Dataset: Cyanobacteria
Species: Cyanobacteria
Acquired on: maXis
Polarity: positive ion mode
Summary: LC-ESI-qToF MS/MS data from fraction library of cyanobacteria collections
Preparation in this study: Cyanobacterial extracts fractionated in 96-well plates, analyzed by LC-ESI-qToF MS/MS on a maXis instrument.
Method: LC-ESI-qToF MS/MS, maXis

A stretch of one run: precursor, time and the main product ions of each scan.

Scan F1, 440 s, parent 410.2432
MZ                 relative abundance
269.164            3
310.189            5
323.174            4
374.267            100
375.272            26
376.274            5
410.243            85

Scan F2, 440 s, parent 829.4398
MZ                 relative abundance
370.238            21
371.243            7
374.267            52
375.269            23
406.213            100
407.218            24
408.210            39
409.217            9
410.241            98
411.246            26
412.240            42
442.190            78
443.187            12
444.185            61
445.188            25
446.185            8
512.201            7
525.283            8

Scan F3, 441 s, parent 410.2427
MZ                 relative abundance
147.117            4
181.117            4
274.204            4
274.247            3
310.195            4
312.180            3
323.220            3
335.183            4
335.412            5
348.295            4
371.153            5
374.267            100
375.272            30
376.275            5
407.214            3
407.295            4
408.216            4
410.243            94

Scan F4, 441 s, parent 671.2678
MZ                 relative abundance
440.217            17
469.221            9
485.207            9
493.195            10
519.217            17
521.219            15
541.278            13
567.276            21
568.268            18
584.261            14
594.253            12
614.767            9
625.279            13
653.264            14
654.270            9
669.294            13
669.365            10
671.272            100

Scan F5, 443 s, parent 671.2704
MZ                 relative abundance
453.230            8
483.204            8
484.202            7
509.175            10
510.180            7
510.224            7
521.215            13
522.216            8
539.226            7
539.265            11
567.261            16
568.269            10
584.263            12
585.268            10
593.238            13
653.260            9
654.258            7
671.271            100

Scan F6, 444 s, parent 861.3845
MZ                 relative abundance
139.037            9
151.036            3
235.211            3
370.230            7
382.966            4
386.796            4
406.212            100
407.214            27
408.210            33
425.906            4
442.189            80
443.192            11
444.003            4
444.099            4
444.186            55
445.192            13
445.222            11
446.180            4

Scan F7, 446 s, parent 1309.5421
MZ                 relative abundance
301.135            3
456.202            5
577.228            3
634.925            3
635.291            3
637.264            20
638.268            11
640.277            4
653.300            3
654.292            5
655.278            100
656.203            7
656.278            48
657.274            17
658.286            5
1210.618           3
1213.584           3
1221.584           4

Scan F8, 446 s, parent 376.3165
MZ                 relative abundance
145.943            7
172.904            12
263.120            7
264.938            7
277.189            8
300.228            7
320.142            8
325.093            7
326.113            8
335.215            8
336.189            6
337.200            8
338.166            6
338.195            13
347.122            9
376.320            100

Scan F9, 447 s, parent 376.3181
MZ                 relative abundance
147.119            5
166.138            6
224.095            4
231.003            8
232.206            4
241.078            8
259.078            5
263.140            6
274.179            4
296.323            4
301.156            5
303.967            4
333.205            7
340.274            5
342.145            4
346.125            5
349.049            6
376.319            100

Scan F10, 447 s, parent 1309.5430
MZ                 relative abundance
161.027            5
245.171            4
326.207            4
376.312            7
420.249            4
499.191            4
575.345            4
577.244            9
637.265            38
638.267            14
639.266            6
639.417            4
655.277            100
656.278            27
657.283            18
1108.754           5
1190.874           4
1258.273           4

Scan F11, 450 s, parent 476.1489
MZ                 relative abundance
139.037            4
404.196            16
438.228            4
440.174            100
441.178            23
442.171            59
443.173            12
444.168            6
474.195            5
476.151            20

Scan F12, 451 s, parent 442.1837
MZ                 relative abundance
123.115            8
170.058            6
204.168            7
207.136            6
274.076            8
312.188            7
342.116            6
365.191            6
370.239            12
395.179            8
404.195            17
406.211            100
407.216            20
408.211            37
409.211            9
439.243            11
440.237            9
442.188            29

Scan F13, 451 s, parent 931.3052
MZ                 relative abundance
139.034            3
368.217            5
404.198            55
405.197            13
406.193            14
407.199            4
440.173            94
441.175            19
442.170            67
443.176            12
444.168            10
476.150            99
477.153            25
478.146            100
479.149            20
480.146            27
481.147            5
482.146            3

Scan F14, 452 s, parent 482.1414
MZ                 relative abundance
111.050            8
253.217            8
325.183            9
387.165            8
394.190            7
404.201            11
406.193            21
407.196            7
408.201            10
441.177            24
442.170            90
443.174            85
444.170            100
445.176            30
446.156            16
449.166            8
479.148            11
480.143            53

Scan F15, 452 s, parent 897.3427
MZ                 relative abundance
370.238            14
404.188            29
405.199            11
406.213            100
407.215            24
408.214            36
409.208            12
440.172            56
442.188            68
443.187            21
444.187            42
445.186            16
447.184            13
476.147            38
477.155            14
478.145            57
479.158            12
480.140            16

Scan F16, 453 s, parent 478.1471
MZ                 relative abundance
404.195            11
406.194            4
440.173            100
441.175            24
442.171            64
443.174            15
444.169            11
476.150            25
478.147            36

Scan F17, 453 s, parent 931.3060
MZ                 relative abundance
368.223            8
390.213            7
404.193            35
406.196            12
407.219            7
440.175            71
441.172            8
442.172            35
443.166            10
444.174            7
476.150            100
477.152            19
478.146            60
479.152            22
480.143            20
481.152            8
482.181            7
516.176            12

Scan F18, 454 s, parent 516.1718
MZ                 relative abundance
122.057            6
354.241            3
390.216            10
392.211            4
434.206            8
436.202            5
480.195            100
481.197            29
482.192            34
483.193            5
516.170            69

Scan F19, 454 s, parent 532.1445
MZ                 relative abundance
183.045            10
211.015            8
305.140            8
329.142            8
398.882            7
419.184            8
452.171            8
489.961            8
496.173            33
497.172            12
498.160            28
498.211            12
499.180            8
501.237            7
518.956            8
530.206            8
530.284            9
532.141            100

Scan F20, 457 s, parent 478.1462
MZ                 relative abundance
151.041            8
236.140            11
264.173            10
314.166            9
401.199            10
404.198            18
407.185            9
432.408            10
435.173            10
440.171            100
441.176            44
442.171            87
442.251            10
444.171            14
475.321            11
476.150            11
476.334            9
478.148            33

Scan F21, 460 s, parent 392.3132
MZ                 relative abundance
177.125            7
178.119            7
192.017            7
192.142            7
221.175            25
222.180            14
236.161            12
250.179            19
275.184            7
276.197            8
280.182            8
290.200            11
305.162            7
374.301            40
375.309            14
383.780            7
390.286            9
392.312            100

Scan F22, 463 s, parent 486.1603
MZ                 relative abundance
182.023            13
183.008            29
290.168            8
292.156            10
308.171            7
326.140            8
327.139            11
328.144            14
392.212            8
422.188            16
450.184            100
451.022            8
451.189            25
452.181            40
458.169            18
460.169            14
484.139            7
486.160            78

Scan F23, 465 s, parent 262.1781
MZ                 relative abundance
107.991            7
113.056            7
215.068            8
219.932            9
224.048            7
230.181            7
234.053            6
246.120            7
247.812            10
250.117            10
259.287            7
262.180            100

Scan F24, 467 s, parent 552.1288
MZ                 relative abundance
122.058            10
166.047            13
202.097            7
226.952            7
262.178            7
388.200            22
390.192            8
424.178            10
468.161            8
506.144            9
514.154            100
515.160            34
516.153            59
517.157            12
518.148            29
519.157            8
550.132            69
552.129            77

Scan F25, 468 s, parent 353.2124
MZ                 relative abundance
139.117            5
141.110            4
142.155            5
144.007            4
149.142            4
155.970            4
158.930            6
177.090            4
210.189            5
212.202            14
243.951            6
251.210            4
270.922            5
335.298            4
336.294            7
338.191            4
351.196            7
353.214            100

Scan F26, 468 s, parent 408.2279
MZ                 relative abundance
140.041            6
184.024            5
231.087            6
251.194            6
273.181            7
274.890            7
276.229            6
279.104            6
297.101            5
320.195            6
352.153            5
372.250            100
373.253            14
373.306            7
374.259            12
405.360            6
406.210            5
408.226            79

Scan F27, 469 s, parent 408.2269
MZ                 relative abundance
139.036            4
273.179            5
283.136            3
341.164            4
351.183            3
372.251            100
373.133            4
373.254            36
408.227            71

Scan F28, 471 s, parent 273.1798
MZ                 relative abundance
174.155            5
211.202            6
212.208            5
213.198            6
229.216            10
230.221            24
233.116            5
242.173            7
247.231            4
248.229            5
256.168            5
271.198            12
273.182            100

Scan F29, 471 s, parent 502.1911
MZ                 relative abundance
229.210            7
255.827            8
273.180            100
274.184            21
276.084            11
289.196            7
353.212            8
382.142            10
389.193            9
408.271            7
430.235            10
464.254            15
466.214            44
466.314            7
467.227            10
468.215            19
469.207            15
502.190            26

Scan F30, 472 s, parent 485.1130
MZ                 relative abundance
100.073            7
111.111            7
148.113            8
191.183            6
223.202            6
239.169            7
293.169            7
303.146            7
372.102            7
373.111            7
404.052            6
407.214            7
414.221            7
421.217            7
431.127            7
450.198            8
483.322            8
485.113            100

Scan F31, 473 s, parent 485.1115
MZ                 relative abundance
128.957            3
150.091            3
181.101            3
182.024            3
184.143            2
196.081            3
267.197            3
358.130            3
373.175            3
402.261            2
419.110            2
445.153            2
449.227            2
452.179            3
461.731            3
483.277            2
483.308            5
485.114            100

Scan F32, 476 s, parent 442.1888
MZ                 relative abundance
101.056            5
139.037            5
158.967            7
177.021            4
208.067            4
226.954            6
318.839            5
357.736            5
370.235            8
405.347            4
406.211            100
406.338            5
407.213            25
408.209            24
439.079            4
439.232            5
439.284            5
442.190            24

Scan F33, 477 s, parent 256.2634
MZ                 relative abundance
95.087             3
100.075            4
127.142            3
160.015            3
175.982            3
178.941            3
178.989            2
182.029            3
189.171            3
211.090            3
214.912            3
215.918            2
231.045            3
233.031            3
238.111            3
240.265            3
241.145            2
256.263            100

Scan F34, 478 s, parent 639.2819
MZ                 relative abundance
365.149            9
434.252            10
447.221            8
456.197            8
458.845            8
466.207            10
508.177            8
518.277            10
525.250            8
533.220            10
535.269            12
579.258            43
579.356            9
580.268            20
581.253            13
611.253            9
637.297            26
639.280            100

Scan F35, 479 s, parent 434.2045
MZ                 relative abundance
123.115            6
152.053            11
153.062            7
154.076            7
166.072            7
302.197            10
344.242            93
345.244            16
353.215            6
363.253            9
380.213            16
381.215            15
382.229            7
398.227            27
399.239            21
400.223            8
421.478            6
434.208            100

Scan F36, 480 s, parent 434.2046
MZ                 relative abundance
135.120            5
158.962            3
166.073            8
256.257            3
277.179            3
297.142            4
344.240            56
345.244            15
356.153            4
362.253            9
380.215            5
382.219            6
398.227            31
399.227            15
400.228            6
417.215            3
432.278            4
434.206            100

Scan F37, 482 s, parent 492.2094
MZ                 relative abundance
189.173            11
226.955            11
364.191            11
378.205            30
380.194            13
406.166            14
406.186            18
406.196            32
424.171            13
438.226            23
440.214            18
456.234            28
458.231            18
460.150            24
489.304            11
489.788            14
490.308            12
492.211            100

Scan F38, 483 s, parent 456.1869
MZ                 relative abundance
420.211            100
421.214            30
422.148            3
422.208            32
423.211            6
453.316            4
456.190            14

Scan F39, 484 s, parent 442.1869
MZ                 relative abundance
153.061            9
154.049            8
155.054            10
341.165            7
345.243            14
346.239            7
347.245            8
383.217            43
384.213            34
385.218            31
401.230            24
402.224            14
403.234            7
406.206            8
407.222            8
426.416            12
439.201            100
440.199            43

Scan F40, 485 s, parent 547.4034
MZ                 relative abundance
135.113            7
199.181            4
223.102            6
230.255            4
293.178            99
294.179            11
295.177            7
297.025            4
308.172            4
311.189            100
312.193            15
313.191            5
329.200            31
330.202            13
376.330            4
471.239            4
545.365            5
547.400            41

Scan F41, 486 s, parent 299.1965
MZ                 relative abundance
122.107            4
128.149            3
135.115            3
136.119            3
141.131            3
149.131            3
150.137            5
153.127            6
167.144            4
171.134            4
173.142            3
178.171            3
189.044            3
220.214            6
232.272            3
237.232            3
238.226            11
299.196            100

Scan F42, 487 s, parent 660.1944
MZ                 relative abundance
120.041            8
122.057            7
182.024            23
183.009            13
197.022            7
290.168            10
293.177            11
294.182            7
311.189            8
354.243            9
390.217            13
391.217            9
450.182            8
624.218            40
625.224            9
626.216            20
627.224            9
660.196            100

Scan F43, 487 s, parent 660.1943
MZ                 relative abundance
120.042            6
166.045            7
182.025            9
183.007            18
212.997            6
290.175            5
311.186            6
390.217            21
392.216            5
422.197            7
434.205            7
451.194            5
549.413            5
624.220            25
625.220            17
626.220            11
627.218            9
660.197            100

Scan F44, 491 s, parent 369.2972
MZ                 relative abundance
77.102             5
109.102            4
222.109            7
280.159            5
281.086            6
293.172            5
293.283            4
299.194            23
300.195            7
305.186            5
326.156            5
334.222            8
334.319            4
335.218            5
350.266            6
363.208            5
367.156            5
369.297            100

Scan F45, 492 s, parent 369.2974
MZ                 relative abundance
141.139            5
176.154            3
191.182            3
206.203            3
216.975            3
289.145            4
293.196            3
299.197            27
299.239            3
300.207            5
313.176            3
321.247            3
327.160            5
329.201            5
336.244            3
350.271            3
351.325            3
369.297            100

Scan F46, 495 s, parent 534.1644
MZ                 relative abundance
151.036            12
211.061            7
232.135            10
272.165            7
273.164            8
309.082            8
325.204            8
354.235            22
390.217            15
455.201            13
498.185            100
499.188            19
500.190            43
501.172            9
508.199            9
514.351            9
531.369            10
534.163            50

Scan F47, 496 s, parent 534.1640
MZ                 relative abundance
100.075            5
123.030            5
151.036            4
243.991            3
354.246            9
355.244            4
390.214            7
391.218            4
498.187            100
499.190            27
500.185            33
501.179            11
502.188            4
531.388            3
534.164            46

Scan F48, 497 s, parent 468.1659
MZ                 relative abundance
152.053            4
153.061            8
166.068            4
336.157            4
342.228            4
378.202            39
379.206            13
380.199            10
414.180            22
415.182            9
416.173            14
432.189            31
433.193            8
434.188            17
435.187            4
450.154            3
466.535            17
468.167            100

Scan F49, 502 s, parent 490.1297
MZ                 relative abundance
158.962            7
288.938            7
344.154            7
366.100            7
380.205            28
381.198            10
382.204            8
409.269            7
416.179            11
437.189            7
439.248            7
452.155            100
453.157            19
454.156            71
454.236            7
455.163            17
456.159            18
488.127            23

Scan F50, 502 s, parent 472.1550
MZ                 relative abundance
152.055            20
153.060            15
169.056            18
206.097            16
222.115            18
358.221            32
359.221            16
378.198            44
379.208            26
380.204            43
414.177            19
417.173            25
432.178            32
434.175            56
435.176            25
469.151            42
470.153            100
472.158            85

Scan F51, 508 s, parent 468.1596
MZ                 relative abundance
154.076            13
358.219            12
359.239            16
378.203            32
380.667            9
394.199            15
395.191            9
414.180            37
415.180            23
416.177            16
432.197            26
432.248            11
433.189            9
433.260            9
434.185            28
466.150            39
466.535            100
468.158            42

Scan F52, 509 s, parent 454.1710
MZ                 relative abundance
117.977            4
167.918            4
207.173            4
209.128            3
253.251            4
288.924            3
304.164            4
380.714            4
382.218            100
382.265            8
383.222            17
384.224            5
418.194            90
419.199            24
420.190            31
421.199            6
451.296            5
454.170            19

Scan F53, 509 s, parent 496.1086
MZ                 relative abundance
182.066            7
226.955            11
230.974            19
231.985            12
232.975            16
248.990            10
286.028            7
362.927            9
422.049            9
422.155            100
423.157            20
424.157            48
425.159            14
426.154            7
458.133            17
459.138            9
460.133            32
462.131            7

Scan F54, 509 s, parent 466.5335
MZ                 relative abundance
149.025            8
159.100            7
169.061            13
182.066            11
196.081            8
210.076            8
291.178            8
378.204            23
379.290            9
390.142            9
394.196            7
396.189            12
414.174            19
431.178            11
432.259            12
449.323            9
463.272            9
466.531            100

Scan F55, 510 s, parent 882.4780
MZ                 relative abundance
193.079            7
221.119            6
222.123            9
226.956            8
287.093            8
291.157            11
382.215            100
383.224            27
418.192            28
419.187            7
454.172            55
455.173            12
456.168            24
513.317            24
544.325            7
545.338            9
808.428            8
882.480            52

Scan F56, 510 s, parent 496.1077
MZ                 relative abundance
226.953            9
230.975            8
232.975            6
271.009            4
285.141            4
292.062            4
422.083            4
422.159            100
423.160            23
424.156            43
425.157            18
426.153            5
429.150            7
458.135            31
459.133            12
460.133            24
494.107            4
494.571            8

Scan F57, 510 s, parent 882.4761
MZ                 relative abundance
222.122            16
244.080            22
252.132            11
382.218            100
383.221            14
418.191            57
454.169            82
455.172            47
456.169            17
457.178            12
469.333            17
513.320            75
514.327            18
544.334            18
638.344            11
649.973            11
808.432            17
882.478            89

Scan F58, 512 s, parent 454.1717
MZ                 relative abundance
382.219            5
418.197            100
419.198            25
420.193            30
421.198            5
454.172            14

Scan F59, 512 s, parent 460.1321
MZ                 relative abundance
383.222            7
384.212            4
385.233            3
413.370            3
419.199            25
420.193            100
421.197            50
422.190            23
423.188            7
424.154            4
457.168            7
458.164            18

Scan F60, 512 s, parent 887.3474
MZ                 relative abundance
382.219            9
383.222            4
418.196            100
419.198            26
420.193            25
421.194            8
454.172            73
455.176            21
456.170            60
457.174            17
458.168            10

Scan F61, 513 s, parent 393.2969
MZ                 relative abundance
108.929            32
124.031            24
126.038            26
168.052            30
169.058            35
182.064            33
197.248            26
198.153            30
263.114            26
263.167            74
264.165            33
267.181            26
282.911            24
311.189            28
338.169            21
350.870            24
360.236            100

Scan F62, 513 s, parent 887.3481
MZ                 relative abundance
382.218            11
418.196            100
419.198            27
420.194            34
421.195            6
454.173            79
455.175            19
456.169            46
457.172            11
458.168            10

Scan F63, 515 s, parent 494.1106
MZ                 relative abundance
230.977            40
231.981            14
232.975            11
243.987            5
272.018            5
286.032            5
288.927            5
420.136            5
422.156            94
423.161            28
424.156            69
425.158            10
426.162            5
458.135            94
459.138            40
460.131            100
461.135            19
462.132            13

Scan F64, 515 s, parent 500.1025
MZ                 relative abundance
158.970            12
226.947            12
230.977            19
231.980            13
232.978            33
233.984            15
383.173            13
422.156            24
423.162            34
424.156            100
425.155            49
426.156            20
460.132            66
461.134            25
462.131            75
463.133            54
464.133            14
466.134            14

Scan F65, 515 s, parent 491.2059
MZ                 relative abundance
144.072            7
151.034            8
166.059            7
226.953            6
230.976            13
244.995            7
248.988            15
271.011            11
289.933            7
298.014            6
390.164            7
422.158            89
423.160            22
458.134            100
459.146            16
460.128            11
489.203            9
489.313            6

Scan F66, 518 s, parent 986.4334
MZ                 relative abundance
226.958            10
232.949            6
273.102            6
327.131            7
362.924            6
402.237            6
441.892            7
445.220            8
454.183            6
460.117            7
509.866            7
553.255            100
554.260            28
554.620            6
555.282            6
666.270            6
892.181            7
905.888            7

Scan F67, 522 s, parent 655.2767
MZ                 relative abundance
494.191            14
501.219            17
505.228            24
506.225            16
519.240            15
530.240            16
551.265            20
568.269            21
569.285            15
575.266            98
576.267            45
577.249            29
596.270            15
603.264            19
609.266            25
635.288            47
653.300            87
655.278            100

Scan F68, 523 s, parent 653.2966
MZ                 relative abundance
475.217            12
489.222            7
493.213            7
504.214            8
519.239            10
565.279            9
566.270            7
574.256            7
575.264            52
575.364            8
576.266            41
577.271            7
603.260            18
604.266            8
635.281            45
636.290            11
637.297            10
653.296            100

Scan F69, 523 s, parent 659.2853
MZ                 relative abundance
269.133            4
282.897            4
291.111            4
292.110            4
395.218            4
401.259            4
448.224            4
469.147            4
493.223            4
507.231            4
557.341            5
578.263            4
579.404            5
587.761            5
601.250            6
655.290            7
656.279            4
659.287            100

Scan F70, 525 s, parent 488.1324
MZ                 relative abundance
416.178            13
417.178            4
418.173            3
452.155            100
453.156            34
454.152            72
455.156            12
456.147            12
488.129            18

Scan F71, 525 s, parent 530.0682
MZ                 relative abundance
230.975            45
232.975            28
418.130            12
420.143            55
421.144            21
422.139            36
456.116            87
457.122            39
458.114            85
459.121            18
460.119            17
492.097            100
493.096            19
494.091            94
495.094            37
496.092            33
496.176            15
530.072            18

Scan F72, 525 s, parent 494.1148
MZ                 relative abundance
230.979            9
416.176            9
418.176            24
420.181            8
422.153            17
423.159            11
424.153            14
453.159            26
454.151            100
455.155            70
456.149            73
457.152            17
458.138            26
459.132            9
460.132            21
462.126            8
491.131            14
492.125            31

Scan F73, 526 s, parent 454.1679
MZ                 relative abundance
193.124            4
294.803            3
349.123            3
383.219            5
416.168            4
418.193            100
419.197            22
420.190            31
421.188            6
424.194            3
452.156            10
454.169            20

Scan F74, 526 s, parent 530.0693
MZ                 relative abundance
230.977            42
232.977            22
244.994            10
248.982            17
418.125            14
420.142            100
421.144            20
422.141            42
456.115            79
457.121            21
458.116            76
459.124            35
460.114            19
492.093            63
493.098            36
494.093            97
495.096            43
496.092            50
